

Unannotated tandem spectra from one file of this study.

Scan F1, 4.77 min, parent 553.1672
mass | Relative
212.9824 | 134
215.0698 | 999
304.2602 | 220
335.0515 | 245

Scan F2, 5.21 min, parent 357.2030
mass | Relative
89.2964 | 11
357.2032 | 999

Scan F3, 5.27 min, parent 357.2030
mass | Relative
238.0249 | 259
258.8885 | 257
315.0384 | 245
337.7822 | 333
357.2035 | 999

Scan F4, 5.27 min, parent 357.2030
mass | Relative
220.1236 | 7
357.2030 | 999

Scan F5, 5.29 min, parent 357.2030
mass | Relative
216.5351 | 10
357.2031 | 999

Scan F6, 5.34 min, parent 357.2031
mass | Relative
114.8489 | 16
220.1118 | 19
252.2625 | 20
337.0059 | 15
357.2033 | 999

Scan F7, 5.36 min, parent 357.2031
mass | Relative
165.0720 | 799
180.0512 | 811
220.1164 | 999
277.1501 | 787
308.7205 | 789

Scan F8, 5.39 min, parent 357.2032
mass | Relative
129.0131 | 8
198.1167 | 8
304.2462 | 12
306.0330 | 9
318.7408 | 11
357.2032 | 999

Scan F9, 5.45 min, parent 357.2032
mass | Relative
69.9772 | 139
70.9006 | 128
91.0541 | 776
97.0485 | 141
107.0492 | 167
110.1266 | 126
115.0540 | 154
117.0699 | 137
119.0487 | 774
119.0858 | 129
133.0281 | 749
137.0597 | 319
138.0672 | 137
147.0435 | 760
147.0800 | 201
151.0752 | 999
159.0808 | 199
161.0596 | 168
163.0386 | 253
163.0751 | 524
165.0542 | 281
179.1056 | 142
185.7998 | 153
220.1086 | 269
255.1020 | 195
264.0304 | 129
269.0794 | 192
273.1112 | 686
301.1058 | 207

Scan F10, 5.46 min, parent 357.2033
mass | Relative
119.0493 | 16
133.0091 | 14
133.0281 | 15
137.0593 | 65
142.9384 | 16
147.0438 | 161
151.0755 | 91
153.0539 | 20
159.0806 | 56
165.0546 | 97
177.0549 | 20
177.0908 | 26
178.0614 | 16
178.0985 | 107
179.0695 | 99
179.1065 | 295
187.0740 | 95
191.0699 | 57
219.1017 | 73
297.1478 | 15
301.1062 | 82
316.1300 | 330
357.2031 | 999

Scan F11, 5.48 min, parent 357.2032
mass | Relative
81.0301 | 145
91.0543 | 905
119.0492 | 651
131.0869 | 176
133.0284 | 826
136.0522 | 195
137.0595 | 330
141.0079 | 145
147.0441 | 741
147.0806 | 185
151.0758 | 999
159.0800 | 247
163.0397 | 183
163.0755 | 180
165.0544 | 312
177.0544 | 151
178.0624 | 157
180.8990 | 125
220.1180 | 243
255.1022 | 164
269.0808 | 207
273.1092 | 419
301.1068 | 192

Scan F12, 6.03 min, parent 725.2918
mass | Relative
174.0278 | 117
175.0368 | 999
177.0916 | 152
199.0713 | 256
214.0956 | 242
375.3810 | 124
393.1657 | 444
501.1365 | 100

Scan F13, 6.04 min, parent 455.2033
mass | Relative
52.0739 | 714
167.8630 | 999
220.1155 | 982
220.1362 | 798
403.3608 | 788

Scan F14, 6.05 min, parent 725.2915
mass | Relative
62.0703 | 89
150.9541 | 109
150.9853 | 105
175.0366 | 679
304.2491 | 212
365.1356 | 162
393.1664 | 589
395.1814 | 172
509.2767 | 130
725.2952 | 999

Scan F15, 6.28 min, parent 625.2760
mass | Relative
55.0545 | 166
67.0542 | 251
69.0335 | 165
69.0698 | 133
81.0698 | 238
83.0491 | 170
93.0699 | 906
95.0491 | 170
95.0853 | 211
97.1009 | 168
105.0335 | 999
105.0696 | 301
107.0854 | 335
109.1010 | 417
119.0854 | 471
121.1011 | 793
125.0959 | 174
131.0855 | 124
133.1012 | 296
137.0960 | 145
145.1012 | 456
147.1167 | 207
149.0962 | 203
157.1009 | 280
159.1170 | 288
161.0960 | 208
163.1121 | 136
169.1004 | 247
171.1171 | 241
173.1320 | 206
175.1113 | 222
183.1165 | 161
185.1318 | 128
187.1476 | 148
197.1325 | 351
211.1476 | 289

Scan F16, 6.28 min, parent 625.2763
mass | Relative
53.0388 | 177
55.0545 | 335
67.0544 | 347
69.0333 | 152
69.0697 | 73
79.0543 | 350
81.0700 | 311
83.0490 | 79
91.0541 | 591
93.0699 | 999
95.0490 | 359
95.0854 | 163
105.0334 | 797
105.0446 | 194
105.0698 | 758
107.0856 | 302
109.0647 | 69
109.1012 | 124
117.0695 | 79
119.0856 | 470
121.1012 | 255
129.0693 | 145
131.0851 | 246
133.1010 | 245
141.0695 | 68
142.0771 | 205
143.0851 | 161
145.1010 | 286
155.0851 | 155
156.0934 | 137
157.1008 | 205
159.1169 | 130
169.1013 | 275
171.1170 | 82
181.1002 | 66
220.1179 | 77

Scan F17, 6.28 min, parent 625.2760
mass | Relative
83.0493 | 160
93.0701 | 356
95.0856 | 106
105.0334 | 999
105.0698 | 109
107.0857 | 243
109.0649 | 177
109.1011 | 401
119.0856 | 303
121.1012 | 813
125.0961 | 107
133.1012 | 189
137.0963 | 104
145.1004 | 327
147.1166 | 178
149.0959 | 300
157.1012 | 279
159.1168 | 244
161.0963 | 208
161.1320 | 184
163.1116 | 209
171.1173 | 190
173.1329 | 231
175.1114 | 243
187.1491 | 99
197.1324 | 432
211.1485 | 442
215.1427 | 251
229.1596 | 178
239.1793 | 98
253.1950 | 246
271.2057 | 210
281.1895 | 95
299.2015 | 239
321.1831 | 224
381.2032 | 960

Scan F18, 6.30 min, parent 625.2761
mass | Relative
57.0146 | 118
67.0545 | 115
69.0336 | 165
83.0493 | 158
93.0695 | 839
95.0488 | 199
95.0858 | 146
97.1013 | 125
105.0336 | 999
105.0694 | 187
107.0853 | 248
109.1008 | 391
114.9052 | 103
119.0851 | 436
121.1010 | 550
131.0853 | 137
133.1014 | 195
143.0847 | 109
145.1012 | 342
147.1173 | 115
157.1008 | 184
159.1160 | 219
169.1005 | 397
178.2130 | 105
211.1465 | 331
220.1064 | 125
253.1943 | 117
534.5695 | 119
596.7261 | 101
603.6586 | 99

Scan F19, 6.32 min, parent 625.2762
mass | Relative
60.9315 | 230
93.0701 | 572
95.9826 | 229
105.0335 | 999
107.0856 | 298
119.0853 | 432
175.1095 | 283
220.1028 | 308
220.1243 | 322
337.3739 | 265
361.8708 | 267
378.7153 | 286
564.0558 | 289

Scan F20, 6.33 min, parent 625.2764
mass | Relative
93.0696 | 999
105.0329 | 783
105.0696 | 448
107.8493 | 223
119.0861 | 225
374.8170 | 304
461.0711 | 259
471.4770 | 283
